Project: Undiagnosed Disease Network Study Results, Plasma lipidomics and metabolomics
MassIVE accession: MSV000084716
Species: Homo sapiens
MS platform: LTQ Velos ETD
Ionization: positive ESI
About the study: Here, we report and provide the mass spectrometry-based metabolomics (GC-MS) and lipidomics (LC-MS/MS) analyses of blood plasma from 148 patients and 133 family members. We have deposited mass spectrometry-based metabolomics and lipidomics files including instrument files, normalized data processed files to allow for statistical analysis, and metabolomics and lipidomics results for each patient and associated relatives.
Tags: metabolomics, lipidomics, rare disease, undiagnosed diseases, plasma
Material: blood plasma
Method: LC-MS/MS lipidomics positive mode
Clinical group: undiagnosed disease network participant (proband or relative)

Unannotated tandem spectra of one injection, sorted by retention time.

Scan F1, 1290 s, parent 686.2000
dominant (>25%): m/z 149.0447, 221.0841, 225.0427, 341.0172, 342.0179, 343.0151, 355.0695, 356.0704, 357.0672, 359.0282, 360.0286, 361.0257, 431.0865
intermediate (5-25%): m/z 147.0655, 151.0413, 207.0321, 222.0847, 223.0795, 226.0429, 227.0389, 239.0948, 266.9984, 281.0509, 282.0516, 283.0479, 285.0093, 286.0102, 287.0062, 299.0613, 301.0587, 400.9835, 401.9854, 402.9820, 429.0882, 430.0893, 477.0009

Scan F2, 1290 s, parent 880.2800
dominant (>25%): m/z 237.0791, 238.0797
intermediate (5-25%): m/z 239.0757, 311.0977
minor (<5%): m/z 149.0446, 163.0603, 207.0683, 221.0841, 223.0636, 224.0640, 225.0458, 281.0508, 312.0987, 313.0946

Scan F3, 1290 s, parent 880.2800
dominant (>25%): m/z 831.1002
intermediate (5-25%): m/z 236.9849, 830.1879
minor (<5%): m/z 237.9975, 238.9884, 311.0201, 535.0750, 607.1038, 608.1609, 609.0762, 829.0092

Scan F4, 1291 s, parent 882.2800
dominant (>25%): m/z 237.0791, 238.0795, 239.0755
intermediate (5-25%): m/z 240.0768, 311.0969
minor (<5%): m/z 149.0459, 163.0602, 165.0576, 207.0325, 207.0676, 208.0683, 221.0842, 223.0638, 225.0581, 241.0716, 281.0513, 312.0987, 313.0963, 314.0953

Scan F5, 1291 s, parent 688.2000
dominant (>25%): m/z 149.0445, 221.0837, 223.0798, 225.0430, 341.0168, 342.0171, 343.0148, 344.0149, 345.0127, 357.0670, 359.0327, 360.0280, 361.0255, 362.0253
intermediate (5-25%): m/z 147.0652, 150.0433, 151.0413, 209.0289, 222.0843, 226.0419, 227.0391, 239.0943, 281.0507, 283.0480, 285.0093, 287.0062, 301.0583, 355.0693, 356.0705, 358.0674, 363.0236, 402.9818, 404.9797, 431.0857, 432.0845, 433.0846

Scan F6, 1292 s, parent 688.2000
dominant (>25%): m/z 430.1879, 431.1155, 432.1153, 433.0919
intermediate (5-25%): m/z 341.0980, 342.0567, 343.0480, 344.0313, 345.0374, 355.1058, 356.1090, 357.1238, 358.1014, 359.0627, 429.1443
minor (<5%): m/z 209.0743, 221.0756, 222.1473, 223.1841, 267.0799, 268.2216, 269.0265, 282.2491, 283.2287, 285.0914, 297.1873, 360.0669, 361.0504, 362.1280, 363.0771, 447.1665, 448.1479, 449.1115, 493.1192, 655.2617, 671.1104

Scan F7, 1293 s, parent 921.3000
dominant (>25%): m/z 835.5154, 836.7068, 861.2812
intermediate (5-25%): m/z 285.0203, 309.1933, 441.8282, 516.4354, 575.4385, 738.7443, 768.7114, 808.7643, 826.0966, 858.6132, 862.4468, 886.8608, 902.5379, 903.9708
minor (<5%): m/z 357.1138, 432.2066, 665.4006

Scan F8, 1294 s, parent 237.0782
dominant (>25%): m/z 104.0361, 219.1988
intermediate (5-25%): m/z 117.0490, 137.0297, 164.8105, 177.0321, 178.2007, 179.1331, 191.1970, 195.0045, 204.1057, 207.0186
minor (<5%): m/z 159.0510, 163.1128, 175.0001, 189.9857, 223.2595

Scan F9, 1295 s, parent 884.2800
dominant (>25%): m/z 835.0785
intermediate (5-25%): m/z 237.0513, 239.0704
minor (<5%): m/z 238.0500, 240.0375, 241.0460, 611.1725, 612.2767, 613.1763, 833.4388, 835.7552

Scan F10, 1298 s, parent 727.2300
dominant (>25%): m/z 364.3138, 365.2302, 388.4005, 392.1589, 425.2103, 566.2440, 603.5792, 639.6252, 647.0430, 652.1194, 667.5564, 669.5003, 683.5006, 691.5035, 699.8749, 708.6564, 709.5782, 710.6954
intermediate (5-25%): m/z 148.9655, 337.2317, 347.2614, 366.1449, 385.0873, 418.3505, 443.2318, 446.2601, 451.4313, 543.4564, 577.9456, 585.6712, 596.4793, 618.7465, 634.3350, 638.6702, 668.4561, 681.7133

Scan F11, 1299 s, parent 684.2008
dominant (>25%): m/z 149.0446, 221.0841, 225.0427, 341.0172, 355.0695, 359.0283, 429.0881
intermediate (5-25%): m/z 147.0654, 207.0320, 223.0636, 239.0948, 266.9983, 281.0509, 285.0095, 299.0612, 400.9838, 418.9943, 475.0025
minor (<5%): m/z 167.0555, 209.0114, 295.1031, 324.9875, 326.9641, 342.9955, 344.9765, 415.0363, 489.0571

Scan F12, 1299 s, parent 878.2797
dominant (>25%): m/z 829.2407
intermediate (5-25%): m/z 237.0763, 607.1534, 828.5851
minor (<5%): m/z 207.0735, 311.2202, 355.2247, 371.1520, 385.1011, 429.1035, 445.1082, 533.1304, 827.3149

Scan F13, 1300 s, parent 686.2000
dominant (>25%): m/z 149.0446, 221.0837, 225.0422, 341.0171, 342.0175, 343.0147, 355.0690, 356.0691, 357.0671, 359.0279, 360.0280, 361.0249, 431.0859
intermediate (5-25%): m/z 147.0653, 167.0548, 207.0317, 222.0843, 223.0800, 226.0434, 227.0389, 239.0941, 266.9987, 267.9974, 281.0501, 283.0471, 285.0086, 286.0091, 287.0064, 299.0611, 300.0598, 400.9822, 401.9833, 402.9815, 429.0868, 430.0869, 476.9980

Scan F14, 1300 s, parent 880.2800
dominant (>25%): m/z 237.0790, 238.0795
intermediate (5-25%): m/z 223.0639, 239.0752, 311.0975
minor (<5%): m/z 163.0600, 207.0698, 225.0585, 281.0504, 312.0964, 313.0960, 552.5128, 562.2589, 688.0132, 741.2273

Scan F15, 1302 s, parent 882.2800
dominant (>25%): m/z 237.0791, 238.0795, 239.0758
intermediate (5-25%): m/z 223.0632, 240.0772
minor (<5%): m/z 106.0433, 163.0601, 183.8578, 203.2233, 207.0705, 219.9152, 225.0600, 227.0134, 267.1822, 311.0988, 312.0949, 313.0948, 314.0471, 390.3371, 677.0503, 724.6364, 783.2317

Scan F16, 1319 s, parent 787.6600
dominant (>25%): m/z 184.0014
intermediate (5-25%): m/z 184.9690, 186.0321, 769.6596
minor (<5%): m/z 727.5686, 729.0743, 766.6377, 768.6307

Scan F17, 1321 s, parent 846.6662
dominant (>25%): m/z 788.5814
intermediate (5-25%): m/z 183.9939, 661.6998, 787.5876, 797.2004
minor (<5%): m/z 301.2744, 684.7007, 816.9580

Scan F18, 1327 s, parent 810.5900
dominant (>25%): m/z 146.9815, 605.5496, 627.5309, 751.5230, 810.5962
intermediate (5-25%): m/z 184.0727, 750.5646
minor (<5%): m/z 467.2526, 469.2696, 526.3251, 625.5729, 626.5721

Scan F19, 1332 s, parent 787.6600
dominant (>25%): m/z 184.0139, 185.0211, 769.6304
intermediate (5-25%): m/z 186.1173

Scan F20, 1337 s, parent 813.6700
dominant (>25%): m/z 183.9910
intermediate (5-25%): m/z 185.0141, 186.0688, 794.6236, 795.5771
minor (<5%): m/z 753.5674, 796.4146

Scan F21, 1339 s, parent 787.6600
dominant (>25%): m/z 184.0186, 184.9955
intermediate (5-25%): m/z 186.0544, 769.6117
minor (<5%): m/z 663.5050, 768.5630

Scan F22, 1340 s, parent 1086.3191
dominant (>25%): m/z 281.0633, 355.0727, 356.0696, 429.0839, 430.0514, 503.0356, 504.0885, 1038.1942, 1052.2899
intermediate (5-25%): m/z 249.0490, 282.0363, 285.0818, 299.0285, 341.0823, 342.0380, 359.0920, 371.0972, 372.1665, 445.0844, 446.1498, 577.1509, 578.1240, 742.3137, 1037.0520
minor (<5%): m/z 266.9996, 285.9983, 325.1755, 353.7977, 415.0281, 416.1246, 576.3743, 799.8953, 832.1339, 1014.1356, 1022.1621, 1055.8757

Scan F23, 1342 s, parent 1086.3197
dominant (>25%): m/z 355.0844, 429.0867, 503.1013, 1036.5276, 1037.2257, 1051.1587
intermediate (5-25%): m/z 281.0799, 299.1190, 324.9891, 341.0082, 371.1331, 445.1045, 577.1566
minor (<5%): m/z 248.9278, 250.9371, 265.1607, 267.1335, 269.1311, 283.1332, 284.9117, 327.0660, 427.8360, 519.2785, 607.2841, 651.2364, 741.4570, 798.8759, 829.2698, 939.6895, 1020.6216, 1022.7697, 1025.9177, 1026.7620, 1035.4879, 1049.7169, 1069.0270

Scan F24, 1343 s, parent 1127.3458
dominant (>25%): m/z 498.3734, 499.4356, 500.4186, 563.0606, 807.5148, 808.4080, 912.8444, 1011.8574, 1025.7759, 1077.6638, 1092.7560
intermediate (5-25%): m/z 283.0917, 297.0659, 354.9497, 375.4199, 435.5182, 444.4597, 585.6040, 748.5934, 795.8038, 816.7559, 833.8068, 837.9294, 857.7527, 922.7409, 926.4572, 952.6067, 969.0526, 1026.8696, 1067.6240, 1075.0309, 1085.6859, 1093.8558, 1109.7513, 1110.8184, 1120.5380

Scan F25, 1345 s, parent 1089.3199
dominant (>25%): m/z 355.0021, 356.1184, 357.0066, 429.1454, 430.0779, 431.1035, 503.8149, 505.1860, 505.9974, 1030.0228, 1039.3015, 1040.2324, 1053.3777, 1054.2822
intermediate (5-25%): m/z 250.1011, 267.0736, 281.0206, 283.1579, 341.0137, 343.2264, 370.3206, 432.0221, 445.1860, 576.9848, 640.7625, 741.3370, 781.0430, 802.0356, 807.6378, 835.6448, 843.3772, 1003.7925, 1031.1233, 1040.8936, 1070.8719, 1071.5568

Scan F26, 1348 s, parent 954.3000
dominant (>25%): m/z 237.0792, 238.0798
intermediate (5-25%): m/z 223.0637, 239.0757, 311.0977
minor (<5%): m/z 149.0449, 163.0603, 207.0318, 207.0683, 221.0839, 224.0638, 225.0461, 281.0510, 299.0612, 312.0989, 313.0951, 355.0682

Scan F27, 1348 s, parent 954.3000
dominant (>25%): m/z 905.2435
intermediate (5-25%): m/z 237.0637, 683.1710, 903.7931, 904.6077
minor (<5%): m/z 238.1183, 239.0828, 311.1359, 607.1196, 608.1872, 609.1765, 681.2397, 682.2828

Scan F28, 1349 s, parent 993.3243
dominant (>25%): m/z 949.5993, 974.6342, 975.4635, 976.3651
intermediate (5-25%): m/z 319.1760, 341.1042, 355.2443, 406.2946, 453.3071, 507.2996, 548.3602, 577.2942, 609.7542, 619.3444, 631.7200, 640.3732, 666.5084, 688.4650, 709.5742, 715.5649, 775.7553, 799.6842, 808.7232, 821.4653, 834.5096, 847.1260, 849.6104, 879.5048, 896.8524, 908.5319, 942.7662, 947.7338, 948.9401, 954.6995, 956.6055, 976.9761

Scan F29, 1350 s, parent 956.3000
dominant (>25%): m/z 237.0792, 238.0798, 239.0756
intermediate (5-25%): m/z 223.0640, 240.0768
minor (<5%): m/z 149.0448, 163.0602, 207.0681, 208.0695, 209.0656, 224.0650, 225.0589, 241.0744, 281.0490, 283.0503, 311.0970, 312.0960, 313.0944

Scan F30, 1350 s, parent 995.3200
dominant (>25%): m/z 609.5978, 636.6244, 833.7244, 834.8190, 876.5636, 889.8931, 910.4233, 912.5089, 920.6719, 923.0699, 935.6364, 937.8922, 959.3705
intermediate (5-25%): m/z 384.1378, 850.7352, 977.9729

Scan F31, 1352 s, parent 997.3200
dominant (>25%): m/z 600.2698, 754.5186, 773.4685, 783.4626, 834.7398, 866.4505, 894.5166, 912.5180, 937.5938, 962.0710, 979.5049
intermediate (5-25%): m/z 267.0209, 285.2264, 361.2191, 602.5806, 604.3433, 617.5808, 666.2691, 711.6548, 839.7747, 853.0460, 861.8540, 934.9599, 952.2694

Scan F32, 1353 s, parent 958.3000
dominant (>25%): m/z 908.3801, 909.2025
intermediate (5-25%): m/z 237.0670, 238.0756, 239.0462, 907.3931
minor (<5%): m/z 240.0750, 241.1576, 313.1155, 610.2148, 611.1791, 683.1174, 684.1864, 685.1832, 686.2501, 687.1376, 704.4824

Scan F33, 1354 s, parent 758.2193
dominant (>25%): m/z 149.0447, 221.0842, 225.0427, 281.0509, 299.0613, 341.0173, 355.0696, 359.0282, 415.0364
intermediate (5-25%): m/z 147.0655, 167.0553, 207.0321, 239.0948, 266.9987, 285.0094, 326.9654, 344.9761, 400.9848, 429.0880, 475.0029, 503.1070
minor (<5%): m/z 184.0730, 209.0115, 223.0633, 283.0292, 295.1028, 324.9864, 342.9968, 418.9944, 460.9510

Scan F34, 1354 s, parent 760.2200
dominant (>25%): m/z 147.0653, 149.0446, 184.0730, 221.0841, 225.0427, 281.0508, 282.0512, 283.0479, 299.0612, 300.0615, 301.0589, 341.0171, 342.0176, 343.0151, 355.0696, 357.0671, 359.0281, 361.0255, 415.0360, 416.0369, 417.0343
intermediate (5-25%): m/z 150.0437, 151.0415, 167.0552, 207.0322, 222.0849, 223.0802, 227.0388, 239.0947, 285.0092, 344.9758, 346.9731, 356.0700, 360.0284, 429.0893, 431.0864

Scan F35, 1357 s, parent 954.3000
dominant (>25%): m/z 237.0791, 238.0793
intermediate (5-25%): m/z 239.0755
minor (<5%): m/z 149.0440, 163.0605, 207.0318, 207.0682, 223.0634, 225.0469, 281.0513, 311.0975, 312.0978, 313.0943

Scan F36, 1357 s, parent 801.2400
dominant (>25%): m/z 184.0147
intermediate (5-25%): m/z 185.0112, 782.6436
minor (<5%): m/z 186.0296, 783.6045

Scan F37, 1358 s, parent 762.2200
dominant (>25%): m/z 147.0655, 149.0445, 151.0412, 184.0730, 221.0840, 223.0803, 281.0507, 282.0508, 283.0478, 299.0612, 300.0627, 301.0589, 342.0183, 343.0148, 344.0150, 357.0666, 361.0247, 417.0341, 419.0324, 638.5833
intermediate (5-25%): m/z 150.0431, 222.0850, 225.0426, 284.0478, 302.0586, 341.0170, 345.0113, 355.0702, 356.0701, 359.0279, 360.0294, 362.0258, 363.0230, 416.0358, 418.0358, 431.0863

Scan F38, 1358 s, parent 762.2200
dominant (>25%): m/z 281.0391, 282.0197, 283.0443, 431.0594, 432.0375, 433.0357, 504.1530, 505.0898, 506.0753, 507.0653, 638.5334
intermediate (5-25%): m/z 184.0263, 223.1063, 284.0259, 285.0305, 299.1119, 300.1259, 301.0062, 302.0475, 341.1505, 342.1084, 343.0214, 344.0316, 356.0750, 357.0361, 358.0841, 359.1787, 417.0331, 419.0920, 429.1769, 430.1043, 503.1615
minor (<5%): m/z 326.9367, 355.1642, 416.0750, 745.1761

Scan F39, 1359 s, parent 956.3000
dominant (>25%): m/z 237.0791, 238.0794, 239.0754
intermediate (5-25%): m/z 223.0637, 240.0769
minor (<5%): m/z 149.0448, 160.9840, 163.0602, 207.0677, 219.8626, 221.0853, 225.0588, 272.9156, 311.0963, 312.8839, 313.0959, 358.4152, 392.2040, 413.0014, 552.0274, 557.1406, 602.5892, 909.7864, 916.2908, 952.6194

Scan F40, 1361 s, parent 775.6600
dominant (>25%): m/z 184.0321
intermediate (5-25%): m/z 184.9941, 186.0090, 756.6472, 757.6308
minor (<5%): m/z 650.6121, 651.6449
